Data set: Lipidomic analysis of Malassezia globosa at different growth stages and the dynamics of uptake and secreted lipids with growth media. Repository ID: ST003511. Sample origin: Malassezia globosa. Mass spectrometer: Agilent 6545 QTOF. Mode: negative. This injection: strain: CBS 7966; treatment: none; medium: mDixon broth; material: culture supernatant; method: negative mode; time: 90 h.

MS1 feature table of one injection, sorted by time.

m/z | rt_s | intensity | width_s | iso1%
1463.337 | 1109 | 1.1e3 | 5 | 140
501.322 | 1109 | 1.0e3 | 9 | -
565.380 | 1109 | 1.0e3 | 7 | -
218.053 | 1110 | 1.1e3 | 2 | -
428.307 | 1110 | 1.0e3 | 11 | -
461.331 | 1111 | 1.1e3 | 4 | -
193.011 | 1111 | 1.0e3 | 16 | -
177.001 | 1112 | 1.0e3 | 4 | -
335.013 | 1112 | 1.3e3 | 9 | -
529.324 | 1112 | 1.0e3 | 4 | -
132.868 | 1113 | 1.2e3 | 10 | -
160.009 | 1113 | 1.1e3 | 6 | -
102.005 | 1113 | 1.3e3 | 12 | -
247.062 | 1113 | 1.2e3 | 22 | -
149.004 | 1114 | 1.7e3 | 4 | -
105.017 | 1114 | 1.5e3 | 2 | -
518.321 | 1114 | 1.1e3 | 3 | -
255.233 | 1114 | 1.0e3 | 4 | -
557.370 | 1115 | 1.3e3 | 8 | -
161.005 | 1115 | 1.0e3 | 10 | -
533.316 | 1115 | 9.7e2 | 7 | -
982.990 | 1116 | 1.5e3 | 40 | -
246.027 | 1116 | 9.5e2 | 5 | -
233.030 | 1116 | 1.1e3 | 14 | -
216.015 | 1118 | 1.0e3 | 7 | -
158.976 | 1118 | 1.0e3 | 3 | -
113.003 | 1118 | 1.9e3 | 9 | -
501.324 | 1118 | 1.2e3 | 9 | -
193.011 | 1118 | 1.2e3 | 7 | -
490.316 | 1118 | 1.1e3 | 8 | -
221.024 | 1118 | 9.8e2 | 15 | -
561.328 | 1118 | 9.6e2 | 17 | -
415.324 | 1119 | 1.4e3 | 2 | -
129.001 | 1119 | 1.1e3 | 3 | -
174.024 | 1119 | 1.0e3 | 8 | -
503.321 | 1120 | 1.4e3 | 11 | -
116.026 | 1120 | 9.7e2 | 3 | -
490.323 | 1120 | 1.1e3 | 2 | -
116.928 | 1120 | 1.2e3 | 5 | -
461.333 | 1122 | 1.4e3 | 4 | -
490.317 | 1122 | 1.1e3 | 4 | -
265.148 | 1123 | 1.2e3 | 5 | -
118.996 | 1124 | 1.2e3 | 5 | -
187.003 | 1126 | 2.3e3 | 7 | -
326.189 | 1126 | 1.7e3 | 3 | -
461.330 | 1126 | 9.9e2 | 4 | -
1379.318 | 1126 | 1.0e3 | 4 | -
542.321 | 1126 | 9.5e2 | 6 | -
543.317 | 1126 | 1.1e3 | 10 | 49
232.013 | 1127 | 1.9e3 | 6 | -
452.296 | 1127 | 1.2e3 | 44 | -
204.997 | 1127 | 1.0e3 | 3 | -
457.299 | 1127 | 1.0e3 | 11 | -
186.007 | 1127 | 1.4e3 | 7 | -
1375.321 | 1128 | 1.6e3 | 4 | 125
248.972 | 1129 | 1.5e3 | 2 | -
128.002 | 1129 | 1.3e3 | 10 | -
755.625 | 1130 | 1.3e3 | 13 | -
118.000 | 1130 | 1.1e3 | 3 | -
128.998 | 1130 | 1.2e3 | 2 | -
312.173 | 1131 | 1.0e3 | 3 | -
134.894 | 1131 | 1.6e3 | 2 | -
418.326 | 1131 | 1.2e3 | 4 | -
1233.279 | 1131 | 1.0e3 | 5 | -
1349.273 | 1132 | 9.6e2 | 4 | -
1345.275 | 1132 | 1.5e3 | 5 | 96
297.048 | 1132 | 1.4e3 | 3 | -
1348.272 | 1133 | 9.5e2 | 6 | -
156.014 | 1136 | 1.4e3 | 9 | -
532.320 | 1137 | 1.4e3 | 26 | -
339.328 | 1137 | 9.9e2 | 6 | -
297.154 | 1138 | 9.7e2 | 19 | -
248.971 | 1139 | 1.7e3 | 5 | -
490.317 | 1139 | 1.0e3 | 21 | -
453.292 | 1140 | 1.0e3 | 4 | -
560.329 | 1141 | 9.7e2 | 4 | -
1012.877 | 1142 | 1.0e3 | 10 | -
559.327 | 1143 | 1.2e3 | 6 | -
335.012 | 1143 | 1.3e3 | 2 | -
246.064 | 1144 | 9.4e2 | 4 | -
104.997 | 1144 | 2.3e3 | 6 | -
157.011 | 1146 | 1.7e3 | 3 | -
543.318 | 1146 | 1.0e3 | 13 | -
680.623 | 1147 | 1.4e3 | 5 | -
247.062 | 1148 | 1.0e3 | 8 | -
248.025 | 1149 | 1.0e3 | 7 | -
1310.125 | 1152 | 1.3e3 | 5 | 98
501.307 | 1152 | 1.1e3 | 20 | -
118.001 | 1152 | 1.1e3 | 16 | -
219.029 | 1152 | 1.4e3 | 4 | -
257.937 | 1152 | 1.1e3 | 8 | -
175.022 | 1153 | 1.2e3 | 2 | -
223.029 | 1154 | 2.2e3 | 6 | 26
461.330 | 1154 | 1.4e3 | 3 | -
1539.356 | 1154 | 1.2e3 | 5 | -
1537.357 | 1154 | 9.6e2 | 4 | -
249.022 | 1154 | 1.2e3 | 19 | -
128.999 | 1154 | 1.0e3 | 8 | -
313.079 | 1155 | 1.6e3 | 7 | -
1538.359 | 1155 | 1.2e3 | 6 | -
1540.355 | 1155 | 1.2e3 | 4 | 64
201.022 | 1155 | 1.3e3 | 10 | -
119.025 | 1156 | 9.6e2 | 3 | -
218.032 | 1156 | 1.3e3 | 7 | -
502.323 | 1156 | 1.1e3 | 10 | -
381.233 | 1156 | 9.7e2 | 14 | -
501.306 | 1157 | 1.0e3 | 6 | -
132.868 | 1158 | 1.1e3 | 5 | -
428.307 | 1158 | 1.1e3 | 8 | -
177.002 | 1158 | 1.1e3 | 10 | -
490.316 | 1158 | 1.0e3 | 7 | -
203.016 | 1159 | 2.5e3 | 12 | -
321.212 | 1159 | 9.4e2 | 2 | -
216.016 | 1160 | 9.5e2 | 7 | -
475.309 | 1160 | 9.4e2 | 2 | -
458.318 | 1160 | 1.1e3 | 17 | -
206.014 | 1160 | 1.2e3 | 2 | -
175.021 | 1161 | 1.0e3 | 21 | -
157.014 | 1161 | 2.1e3 | 50 | -
429.304 | 1161 | 1.7e3 | 24 | -
559.329 | 1161 | 1.3e3 | 20 | -
335.013 | 1162 | 1.4e3 | 5 | -
218.053 | 1162 | 1.0e3 | 24 | -
560.330 | 1162 | 9.8e2 | 19 | -
133.010 | 1163 | 2.1e3 | 9 | -
149.005 | 1163 | 1.5e3 | 2 | -
204.018 | 1163 | 2.4e3 | 11 | -
190.019 | 1164 | 1.9e3 | 16 | -
457.299 | 1164 | 1.1e3 | 16 | -
513.329 | 1164 | 1.5e3 | 28 | -
163.004 | 1164 | 1.1e3 | 2 | -
1157.172 | 1164 | 1.0e3 | 5 | 108
186.957 | 1164 | 9.8e2 | 6 | -
219.028 | 1165 | 1.3e3 | 6 | -
172.010 | 1165 | 1.1e3 | 3 | -
462.314 | 1165 | 1.6e3 | 17 | -
246.065 | 1165 | 1.0e3 | 4 | -
461.330 | 1166 | 1.4e3 | 5 | -
247.062 | 1166 | 9.6e2 | 2 | -
218.052 | 1167 | 1.0e3 | 4 | -
162.008 | 1167 | 1.4e3 | 2 | -
249.021 | 1167 | 1.1e3 | 7 | -
134.865 | 1168 | 1.0e3 | 10 | -
501.324 | 1169 | 1.3e3 | 7 | -
207.011 | 1169 | 1.4e3 | 4 | -
414.326 | 1169 | 1.0e3 | 5 | -
193.012 | 1169 | 9.4e2 | 2 | -
784.567 | 1169 | 2.1e3 | 5 | -
139.007 | 1170 | 1.5e3 | 6 | -
147.009 | 1170 | 2.2e3 | 10 | -
782.567 | 1170 | 2.0e3 | 5 | -
255.234 | 1170 | 1.1e3 | 5 | -
712.580 | 1170 | 1.1e3 | 7 | -
104.001 | 1171 | 1.3e3 | 11 | -
474.313 | 1171 | 1.4e3 | 11 | -
785.570 | 1171 | 9.7e2 | 9 | -
220.027 | 1171 | 9.4e2 | 9 | -
128.002 | 1172 | 1.0e3 | 10 | -
170.833 | 1172 | 1.2e3 | 3 | -
105.017 | 1172 | 1.2e3 | 7 | -
172.830 | 1172 | 1.1e3 | 4 | -
558.330 | 1172 | 1.1e3 | 12 | -
112.007 | 1173 | 1.4e3 | 2 | -
218.929 | 1173 | 1.7e3 | 13 | -
175.873 | 1173 | 1.2e3 | 4 | -
174.007 | 1174 | 1.8e3 | 32 | -
132.013 | 1175 | 1.9e3 | 2 | -
502.324 | 1175 | 1.0e3 | 6 | -
309.176 | 1175 | 1.0e3 | 4 | -
461.330 | 1175 | 1.2e3 | 9 | -
418.325 | 1175 | 9.5e2 | 11 | -
1450.343 | 1176 | 1.3e3 | 4 | -
156.014 | 1176 | 1.7e3 | 2 | -
460.335 | 1176 | 1.0e3 | 3 | -
203.998 | 1177 | 1.4e3 | 2 | -
1451.345 | 1177 | 1.1e3 | 4 | 80
1449.346 | 1177 | 1.0e3 | 3 | -
191.016 | 1177 | 1.6e3 | 7 | -
446.320 | 1178 | 1.0e3 | 5 | -
453.292 | 1178 | 1.2e3 | 10 | -
217.013 | 1179 | 9.6e2 | 9 | -
461.327 | 1180 | 1.0e3 | 3 | -
233.029 | 1180 | 9.5e2 | 14 | -
1307.297 | 1181 | 1.4e3 | 5 | -
1419.294 | 1182 | 1.6e3 | 7 | 139
415.316 | 1182 | 1.5e3 | 2 | -
297.048 | 1182 | 9.6e2 | 9 | -
429.268 | 1183 | 9.7e2 | 8 | -
233.009 | 1183 | 2.4e3 | 6 | -
291.051 | 1183 | 1.3e3 | 3 | -
128.999 | 1183 | 1.3e3 | 5 | -
105.017 | 1183 | 1.2e3 | 2 | -
1306.299 | 1183 | 1.1e3 | 5 | -
204.997 | 1184 | 2.1e3 | 5 | -
186.007 | 1184 | 1.7e3 | 7 | -
191.000 | 1184 | 9.5e2 | 5 | -
290.055 | 1184 | 1.2e3 | 3 | -
474.315 | 1184 | 1.1e3 | 12 | -
115.001 | 1184 | 1.0e3 | 7 | -
232.012 | 1184 | 1.7e3 | 8 | -
202.998 | 1185 | 1.1e3 | 5 | -
187.004 | 1185 | 2.6e3 | 5 | -
457.300 | 1185 | 1.2e3 | 28 | -
312.173 | 1186 | 1.0e3 | 13 | -
501.307 | 1186 | 1.1e3 | 5 | -
207.010 | 1187 | 1.1e3 | 8 | -
255.233 | 1189 | 1.1e3 | 14 | -
415.320 | 1189 | 2.1e3 | 14 | -
694.638 | 1189 | 1.5e3 | 6 | -
756.628 | 1189 | 1.1e3 | 5 | -
381.232 | 1190 | 1.3e3 | 6 | -
543.317 | 1190 | 1.3e3 | 12 | -
501.308 | 1191 | 9.7e2 | 4 | -
134.865 | 1191 | 1.2e3 | 2 | -
201.022 | 1194 | 9.5e2 | 3 | -
313.079 | 1197 | 2.2e3 | 5 | -
1614.375 | 1197 | 1.1e3 | 5 | 78
825.630 | 1200 | 1.3e3 | 25 | -
173.008 | 1200 | 1.1e3 | 14 | -
447.315 | 1200 | 1.1e3 | 8 | -
206.014 | 1201 | 1.3e3 | 19 | -
175.874 | 1201 | 1.0e3 | 4 | -
144.052 | 1201 | 9.7e2 | 5 | -
128.998 | 1202 | 9.5e2 | 7 | -
191.016 | 1202 | 1.5e3 | 7 | -
532.317 | 1202 | 9.9e2 | 8 | -
116.928 | 1203 | 1.6e3 | 4 | -
460.314 | 1203 | 2.4e3 | 16 | -
558.331 | 1203 | 9.9e2 | 11 | -
234.026 | 1204 | 1.5e3 | 6 | -
132.867 | 1204 | 9.9e2 | 3 | -
444.322 | 1204 | 9.8e2 | 15 | -
461.330 | 1204 | 1.2e3 | 24 | -
607.459 | 1204 | 1.2e3 | 5 | -
429.301 | 1204 | 1.1e3 | 5 | -
490.317 | 1205 | 1.4e3 | 6 | -
297.154 | 1205 | 1.1e3 | 11 | -
175.021 | 1205 | 1.0e3 | 3 | -
219.029 | 1206 | 1.2e3 | 8 | -
453.292 | 1206 | 9.6e2 | 10 | -
143.901 | 1206 | 2.2e3 | 17 | -
294.181 | 1206 | 1.0e3 | 3 | -
149.005 | 1207 | 1.1e3 | 14 | -
132.013 | 1208 | 1.7e3 | 1 | -
128.002 | 1208 | 1.2e3 | 2 | -
112.006 | 1208 | 1.2e3 | 4 | -
415.320 | 1209 | 2.0e3 | 33 | -
284.268 | 1209 | 1.4e3 | 2 | -
517.321 | 1210 | 1.7e3 | 23 | -
139.007 | 1211 | 1.8e3 | 5 | -
202.019 | 1211 | 1.7e3 | 4 | -
472.315 | 1211 | 1.3e3 | 9 | -
218.031 | 1211 | 1.2e3 | 11 | -
503.322 | 1211 | 1.0e3 | 29 | -
461.331 | 1212 | 1.2e3 | 2 | 41
129.021 | 1212 | 1.4e3 | 8 | -
248.960 | 1212 | 1.1e3 | 4 | -
142.925 | 1212 | 9.7e2 | 4 | -
428.308 | 1212 | 9.4e2 | 3 | -
335.013 | 1213 | 1.0e3 | 21 | -
490.318 | 1214 | 1.1e3 | 9 | -
104.997 | 1215 | 2.6e3 | 10 | -
139.007 | 1215 | 1.6e3 | 14 | -
255.234 | 1215 | 9.9e2 | 8 | -
472.386 | 1216 | 9.4e2 | 9 | -
162.006 | 1216 | 1.6e3 | 3 | -
218.929 | 1216 | 1.7e3 | 10 | -
265.149 | 1216 | 1.6e3 | 18 | -
204.018 | 1217 | 1.7e3 | 5 | -
248.024 | 1217 | 9.9e2 | 20 | -
102.005 | 1217 | 1.4e3 | 6 | -
461.329 | 1219 | 1.3e3 | 4 | 46
560.330 | 1219 | 1.1e3 | 3 | -
113.003 | 1220 | 1.6e3 | 3 | -
142.925 | 1220 | 1.0e3 | 7 | -
559.311 | 1220 | 1.1e3 | 5 | -
147.009 | 1221 | 1.8e3 | 4 | -
146.012 | 1221 | 1.6e3 | 3 | -
156.014 | 1221 | 1.6e3 | 2 | -
462.313 | 1222 | 1.2e3 | 22 | -
255.232 | 1223 | 1.4e3 | 2 | -
104.001 | 1223 | 1.1e3 | 3 | -
204.997 | 1223 | 1.1e3 | 3 | -
175.004 | 1223 | 2.0e3 | 24 | -
532.319 | 1223 | 1.1e3 | 12 | -
559.329 | 1224 | 1.4e3 | 32 | -
558.331 | 1224 | 1.0e3 | 17 | -
284.269 | 1224 | 9.6e2 | 12 | -
190.019 | 1225 | 1.5e3 | 8 | -
191.016 | 1225 | 1.6e3 | 8 | -
429.304 | 1226 | 1.5e3 | 28 | -
460.333 | 1226 | 1.0e3 | 6 | -
453.295 | 1226 | 9.8e2 | 3 | -
490.312 | 1227 | 1.4e3 | 3 | -
458.318 | 1227 | 1.3e3 | 21 | -
1379.318 | 1228 | 1.6e3 | 6 | 133
1493.312 | 1228 | 1.3e3 | 8 | 129
1382.317 | 1228 | 2.1e3 | 5 | 55
309.175 | 1228 | 1.1e3 | 12 | -
297.047 | 1229 | 1.3e3 | 4 | -
371.068 | 1229 | 1.1e3 | 5 | -
235.023 | 1230 | 1.1e3 | 6 | -
461.331 | 1230 | 1.0e3 | 9 | -
769.621 | 1230 | 9.5e2 | 12 | -
418.326 | 1231 | 1.3e3 | 10 | -
281.250 | 1231 | 9.7e2 | 4 | -
762.603 | 1232 | 9.8e2 | 4 | 62
946.698 | 1233 | 1.0e3 | 6 | -
1688.393 | 1234 | 1.5e3 | 6 | 77
186.007 | 1234 | 1.4e3 | 10 | -
104.021 | 1234 | 1.1e3 | 5 | -
232.012 | 1234 | 1.8e3 | 6 | -
783.565 | 1234 | 1.2e3 | 11 | -
240.061 | 1234 | 1.1e3 | 5 | -
261.004 | 1234 | 1.2e3 | 7 | -
429.268 | 1235 | 1.3e3 | 6 | -
115.001 | 1235 | 1.2e3 | 5 | -
290.055 | 1235 | 1.2e3 | 5 | -
446.320 | 1235 | 1.1e3 | 20 | -
542.320 | 1235 | 1.0e3 | 12 | -
165.000 | 1235 | 9.8e2 | 7 | -
1685.396 | 1235 | 9.8e2 | 5 | 127
204.000 | 1235 | 1.9e3 | 6 | -
291.051 | 1235 | 1.5e3 | 5 | -
191.000 | 1235 | 1.1e3 | 5 | -
218.053 | 1236 | 1.7e3 | 4 | -
457.300 | 1236 | 1.5e3 | 9 | 47
105.017 | 1236 | 1.5e3 | 7 | -
474.316 | 1236 | 1.3e3 | 7 | -
187.004 | 1236 | 2.4e3 | 8 | -
447.314 | 1236 | 1.6e3 | 11 | -
415.313 | 1237 | 1.4e3 | 8 | -
265.149 | 1238 | 1.8e3 | 2 | -
219.028 | 1240 | 9.4e2 | 4 | -
730.621 | 1240 | 1.6e3 | 13 | -
543.318 | 1241 | 1.2e3 | 15 | -
255.234 | 1241 | 9.5e2 | 10 | -
415.320 | 1242 | 1.8e3 | 20 | -
206.014 | 1242 | 1.3e3 | 3 | -
248.972 | 1243 | 1.5e3 | 3 | -
147.008 | 1244 | 1.7e3 | 4 | -
112.007 | 1244 | 1.0e3 | 10 | -
157.011 | 1244 | 9.8e2 | 7 | -
291.050 | 1244 | 9.4e2 | 4 | -
415.314 | 1245 | 1.1e3 | 3 | -
957.969 | 1245 | 1.1e3 | 4 | -
257.936 | 1245 | 1.1e3 | 4 | -
119.025 | 1246 | 1.2e3 | 2 | -
207.010 | 1247 | 1.3e3 | 1 | -
337.207 | 1248 | 2.0e3 | 12 | 17
501.308 | 1249 | 1.1e3 | 21 | -
326.189 | 1251 | 1.2e3 | 3 | -
461.330 | 1251 | 1.1e3 | 3 | -
148.007 | 1251 | 1.1e3 | 5 | -
490.321 | 1252 | 1.2e3 | 5 | -
144.052 | 1252 | 1.2e3 | 7 | -
472.385 | 1252 | 9.4e2 | 13 | -
982.988 | 1252 | 1.6e3 | 2 | -
312.173 | 1253 | 1.1e3 | 11 | -
157.013 | 1253 | 1.2e3 | 6 | -
134.894 | 1253 | 1.4e3 | 2 | -
490.313 | 1254 | 1.0e3 | 2 | -
1027.869 | 1254 | 1.2e3 | 9 | -
255.233 | 1255 | 1.4e3 | 11 | -
558.330 | 1255 | 1.1e3 | 14 | -
513.328 | 1255 | 1.1e3 | 5 | -
429.304 | 1256 | 1.3e3 | 23 | -
149.006 | 1256 | 1.1e3 | 5 | -
490.316 | 1258 | 1.0e3 | 9 | -
104.001 | 1259 | 1.4e3 | 5 | -
284.268 | 1259 | 1.2e3 | 6 | -
128.999 | 1260 | 1.3e3 | 6 | -
460.333 | 1261 | 1.0e3 | 3 | -
193.012 | 1261 | 9.8e2 | 3 | -
175.003 | 1262 | 1.6e3 | 9 | -
162.007 | 1262 | 9.5e2 | 10 | -
146.012 | 1263 | 1.5e3 | 2 | -
381.233 | 1263 | 1.1e3 | 6 | -
248.971 | 1263 | 1.0e3 | 8 | -
219.027 | 1263 | 9.6e2 | 2 | -
163.004 | 1264 | 1.1e3 | 4 | -
116.928 | 1264 | 1.5e3 | 12 | -
824.630 | 1265 | 1.0e3 | 7 | -
175.021 | 1265 | 9.5e2 | 2 | -
825.630 | 1266 | 1.2e3 | 39 | -
218.053 | 1266 | 9.8e2 | 7 | -
559.327 | 1266 | 1.1e3 | 24 | -
257.937 | 1266 | 1.0e3 | 23 | -
170.833 | 1267 | 1.7e3 | 2 | -
462.315 | 1268 | 1.5e3 | 10 | -
490.318 | 1268 | 1.0e3 | 8 | -
1569.331 | 1269 | 1.7e3 | 6 | -
1760.416 | 1269 | 1.1e3 | 4 | -
314.079 | 1269 | 9.6e2 | 4 | -
223.029 | 1269 | 2.3e3 | 10 | -
297.048 | 1269 | 2.0e3 | 7 | -
1176.781 | 1269 | 1.2e3 | 19 | -
148.008 | 1269 | 1.0e3 | 11 | -
313.079 | 1269 | 1.9e3 | 5 | -
1568.331 | 1270 | 1.7e3 | 5 | -
